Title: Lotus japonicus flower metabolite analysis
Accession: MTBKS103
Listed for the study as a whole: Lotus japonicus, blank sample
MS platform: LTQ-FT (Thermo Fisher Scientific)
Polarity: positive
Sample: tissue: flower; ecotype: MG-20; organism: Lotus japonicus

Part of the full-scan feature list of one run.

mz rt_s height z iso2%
305.100 1422 1.5e4 - -
508.218 1423 3.6e4 - -
595.166 1424 9.8e4 1 -
796.292 1424 7.4e4 1 -
300.202 1424 6.4e4 - -
473.181 1424 5.4e4 - -
374.145 1424 3.2e4 - -
761.254 1424 2.6e4 - -
481.097 1425 2.3e4 - -
420.223 1425 4.3e4 - -
1027.367 1425 2.5e4 - -
880.259 1425 2.4e4 - -
858.248 1425 1.6e4 - -
760.304 1426 3.1e4 - -
287.070 1426 2.1e4 - -
283.175 1426 2.0e4 - -
239.149 1426 1.8e4 - -
879.255 1427 5.1e4 - -
435.259 1427 1.8e4 - -
388.255 1428 5.9e4 - -
224.186 1428 2.8e4 - -
512.234 1428 2.1e4 - -
466.222 1430 9.2e4 1 -
277.140 1430 2.8e4 - -
1019.269 1430 2.7e4 - -
249.206 1431 7.8e4 - -
256.176 1431 3.6e4 - -
1267.400 1431 3.1e4 - -
207.159 1431 1.8e4 - -
699.281 1432 3.5e4 - -
262.129 1432 2.7e4 - -
341.138 1432 2.2e4 - -
543.184 1433 7.2e4 - -
1063.381 1433 4.2e4 1 -
736.319 1433 2.2e4 - -
261.131 1433 1.9e4 - -
402.191 1434 3.0e4 - -
250.208 1435 5.7e4 - -
546.219 1435 2.3e4 - -
239.149 1435 1.9e4 - -
